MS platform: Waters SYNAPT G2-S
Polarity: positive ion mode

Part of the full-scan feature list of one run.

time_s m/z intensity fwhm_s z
376 634.449 7.2e3 6 -
376 618.069 7.1e3 6 -
376 617.944 7.0e3 5 -
385 393.208 1.2e4 6 1
394 215.125 8.3e3 14 1
401 437.234 1.4e4 5 1
404 235.012 8.8e3 251 -
414 481.260 1.3e4 5 1
416 653.828 8.9e3 6 -
416 653.660 7.2e3 5 3
421 780.589 9.6e3 7 -
421 650.832 8.0e3 4 -
424 525.285 1.2e4 6 -
425 780.994 7.4e3 9 -
427 279.093 1.2e4 365 1
431 569.312 1.0e4 5 -
433 215.125 9.3e3 6 -
434 755.365 4.6e4 6 2
435 755.117 3.1e4 5 2
435 750.859 9.0e3 6 -
440 779.514 5.5e4 8 -
440 779.605 3.8e4 8 -
440 952.408 2.9e4 8 -
440 857.361 2.8e4 8 -
440 952.740 2.0e4 4 -
442 952.625 2.2e4 4 -
443 714.719 4.0e4 5 -
444 779.424 3.2e4 8 -
444 1071.708 1.9e4 7 -
444 779.697 1.6e4 9 -
445 714.889 4.6e4 6 -
445 857.471 2.4e4 10 -
448 182.190 2.0e4 6 -
451 723.858 3.5e4 7 -
459 229.140 1.9e4 5 -
468 1035.843 1.2e5 8 -
468 982.167 1.0e5 6 -
468 1096.768 8.0e4 6 -
468 981.697 7.0e4 8 -
470 934.855 1.9e5 3 -
470 1039.351 1.8e5 6 -
470 1098.607 1.8e5 8 -
470 984.587 1.7e5 8 -
470 984.648 1.5e5 13 1
470 982.955 1.3e5 7 -
470 983.018 1.2e5 3 -
470 1039.171 1.2e5 5 -
470 981.379 1.2e5 5 -
470 1035.959 1.2e5 5 -
470 1168.066 1.2e5 5 2
470 1100.481 1.2e5 7 1
470 1099.776 1.2e5 7 -
470 983.639 1.2e5 9 -
470 932.865 1.1e5 4 -
470 934.654 1.1e5 4 -
470 934.605 1.1e5 6 -
470 1038.122 1.1e5 7 2
470 1037.457 1.1e5 5 -
470 931.449 1.1e5 7 -
470 935.504 1.0e5 8 1
470 890.157 1.0e5 11 -
470 1038.786 9.8e4 6 -
470 984.057 9.6e4 7 -
470 1040.411 9.4e4 7 -
470 1101.179 9.1e4 9 -
470 1164.004 9.1e4 6 -
470 888.062 8.9e4 6 -
470 1035.735 8.6e4 8 2
470 889.335 8.4e4 6 -
470 984.378 8.2e4 3 1
470 1169.818 8.1e4 9 -
470 1164.073 8.0e4 7 -
470 935.016 7.3e4 3 -
470 1169.130 6.7e4 5 -
470 983.324 6.1e4 9 -
470 985.324 6.0e4 3 3
470 984.957 5.3e4 10 -
471 1100.368 2.4e5 5 -
471 1039.461 2.2e5 8 -
471 983.910 2.2e5 5 1
471 1038.561 2.0e5 6 2
471 1098.358 1.9e5 5 1
471 1168.191 1.9e5 8 -
471 933.913 1.6e5 7 2
471 1099.720 1.6e5 11 1
471 1035.782 1.6e5 5 1
471 1100.651 1.6e5 8 -
471 1098.542 1.6e5 5 -
471 1099.296 1.5e5 5 1
471 1165.081 1.4e5 5 -
471 1038.737 1.4e5 5 3
471 933.764 1.4e5 3 -
471 983.593 1.4e5 5 -
471 1168.019 1.4e5 4 2
471 982.551 1.3e5 9 3
471 934.468 1.3e5 3 -
471 1039.615 1.3e5 5 -
471 1098.243 1.3e5 7 -
471 1100.248 1.3e5 8 -
471 1167.815 1.3e5 4 -
471 982.087 1.3e5 9 3
471 1037.847 1.2e5 8 3
471 981.949 1.2e5 6 -
471 1036.843 1.2e5 4 2
471 1098.476 1.1e5 8 -
471 935.609 1.1e5 5 -
471 1166.892 1.1e5 3 -
471 1038.949 1.1e5 10 -
471 982.633 1.1e5 5 -
471 935.665 1.1e5 5 -
471 1167.134 1.1e5 5 -
471 1168.778 1.0e5 4 -
471 983.370 1.0e5 8 3
471 983.168 9.9e4 7 -
471 1097.301 9.8e4 8 1
471 1040.301 9.8e4 5 -
471 1098.727 9.7e4 5 -
471 1097.653 9.7e4 7 1
471 933.306 9.4e4 3 2
471 933.506 8.6e4 3 -
471 1167.756 8.1e4 5 -
471 1099.066 8.1e4 5 -
471 1097.596 7.9e4 5 -
471 889.440 7.7e4 6 -
471 936.311 7.7e4 6 -
471 890.246 7.1e4 11 3
471 1036.341 5.7e4 5 -
471 1039.681 5.5e4 5 -
471 981.222 5.5e4 11 -
472 1167.328 1.2e5 14 -
473 1167.949 2.1e5 7 1
473 1168.265 1.9e5 5 1
473 1099.541 1.8e5 7 1
473 1037.399 1.8e5 6 1
473 1167.106 1.8e5 11 -
473 1037.572 1.6e5 4 -
473 984.007 1.5e5 7 -
473 1168.643 1.5e5 4 -
473 1037.116 1.4e5 5 2
473 1040.577 1.3e5 5 -
473 1098.840 1.2e5 5 -
473 983.799 1.2e5 7 -
473 934.553 1.2e5 5 -
473 1100.115 1.2e5 7 1
473 981.798 1.2e5 7 -
473 1037.022 1.1e5 5 3
473 1100.180 9.5e4 7 -
473 933.362 9.3e4 6 -
473 1167.434 9.2e4 5 -
473 1098.772 8.3e4 7 -
473 985.064 7.3e4 5 -
473 1037.178 6.3e4 5 -
473 1169.513 6.2e4 7 -
473 1096.542 5.2e4 7 -
474 1037.494 1.3e5 8 -
475 1169.324 1.9e5 3 -
475 1039.515 1.6e5 7 -
475 1038.336 1.6e5 5 -
475 1099.599 1.5e5 7 -
475 1098.373 1.4e5 9 -
475 1038.680 1.4e5 7 -
475 1166.751 1.4e5 6 -
475 983.103 1.3e5 4 1
475 934.811 1.1e5 7 1
475 983.949 1.1e5 4 -
475 984.699 9.7e4 7 -
475 1165.199 7.0e4 10 -
475 982.845 6.7e4 7 -
477 1168.135 1.7e5 5 -
477 1098.952 1.1e5 6 -
477 1100.426 1.1e5 5 -
477 1167.884 1.1e5 7 1
478 1099.652 1.3e5 10 -
478 1166.328 1.3e5 7 -
478 984.802 1.0e5 11 -
478 1169.752 1.0e5 6 -
478 1037.455 8.6e4 9 -
478 1099.490 7.9e4 7 -
479 1099.180 7.1e4 8 -
479 1169.989 5.8e4 8 -
480 1167.821 1.1e5 6 -
480 1165.890 9.6e4 10 -
480 934.763 6.3e4 10 -
481 1167.964 9.0e4 8 -
483 1195.523 9.7e4 8 -
516 918.274 1.7e4 13 -
516 1054.276 1.1e4 5 -
516 965.305 1.0e4 15 -
516 1061.975 9.7e3 13 -
516 918.527 8.8e3 9 -
517 314.169 6.7e4 8 1
517 747.126 2.4e4 9 -
517 914.133 1.8e4 7 -
517 876.768 1.6e4 8 -
517 843.076 1.5e4 10 -
517 964.904 1.4e4 8 -
517 718.605 1.3e4 4 -
517 780.138 1.2e4 5 -
517 1059.132 1.2e4 6 -
517 1061.539 1.1e4 9 -
